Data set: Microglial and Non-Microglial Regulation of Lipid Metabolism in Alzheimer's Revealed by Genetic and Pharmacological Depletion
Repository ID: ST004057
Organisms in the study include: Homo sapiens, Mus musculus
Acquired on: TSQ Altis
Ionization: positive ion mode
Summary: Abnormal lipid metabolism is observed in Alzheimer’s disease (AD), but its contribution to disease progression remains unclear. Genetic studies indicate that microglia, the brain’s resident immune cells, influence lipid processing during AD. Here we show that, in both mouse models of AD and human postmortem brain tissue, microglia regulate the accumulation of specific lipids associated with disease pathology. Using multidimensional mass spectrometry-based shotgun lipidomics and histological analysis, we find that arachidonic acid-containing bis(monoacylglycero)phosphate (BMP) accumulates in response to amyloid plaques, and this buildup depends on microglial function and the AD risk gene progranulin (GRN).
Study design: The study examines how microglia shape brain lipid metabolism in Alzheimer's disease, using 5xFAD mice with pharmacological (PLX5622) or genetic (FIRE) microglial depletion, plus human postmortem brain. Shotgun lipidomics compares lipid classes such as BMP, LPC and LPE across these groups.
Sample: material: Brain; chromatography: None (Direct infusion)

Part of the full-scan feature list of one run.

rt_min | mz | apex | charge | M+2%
5.19 | 893.8 | 3.5e5 | - | -
5.19 | 940.7 | 3.4e5 | - | -
5.19 | 894.7 | 3.4e5 | - | -
5.19 | 890.3 | 3.3e5 | - | -
5.19 | 869.1 | 3.2e5 | - | -
5.19 | 898.2 | 3.1e5 | - | -
5.20 | 881.6 | 9.8e5 | - | -
5.20 | 778.6 | 4.8e5 | - | -
5.20 | 971.7 | 3.3e5 | - | -
5.22 | 834.9 | 3.6e5 | - | -
5.22 | 973.5 | 3.4e5 | - | -
5.23 | 751.5 | 1.4e6 | - | -
5.23 | 952.6 | 7.1e5 | 1 | -
5.23 | 878.8 | 4.6e5 | - | -
5.23 | 959.1 | 3.0e5 | - | -
5.24 | 665.4 | 2.2e6 | - | -
5.26 | 658.4 | 1.1e6 | - | -
5.26 | 868.5 | 3.5e5 | - | -
5.27 | 873.2 | 5.5e5 | - | -
5.27 | 981.5 | 3.0e5 | - | -
5.28 | 728.3 | 6.6e5 | - | -
5.28 | 910.5 | 5.8e5 | - | -
5.28 | 909.5 | 4.6e5 | - | -
5.28 | 995.7 | 3.6e5 | 1 | -
5.30 | 985.4 | 3.7e5 | - | -
5.31 | 893.6 | 3.4e5 | - | -
5.32 | 902.6 | 5.7e5 | - | -
5.32 | 901.8 | 4.8e5 | - | -
5.34 | 890.7 | 4.3e5 | 1 | -
5.34 | 930.0 | 4.1e5 | - | -
5.34 | 823.1 | 3.9e5 | - | -
5.35 | 604.4 | 1.6e6 | - | -
5.35 | 903.5 | 7.3e5 | - | -
5.35 | 611.0 | 5.9e5 | - | -
5.39 | 619.5 | 2.4e6 | - | -
5.40 | 925.6 | 4.2e5 | - | -
5.40 | 924.6 | 3.6e5 | - | -
5.40 | 923.9 | 3.4e5 | - | -
5.40 | 892.3 | 3.2e5 | - | -
5.42 | 904.7 | 1.4e6 | - | -
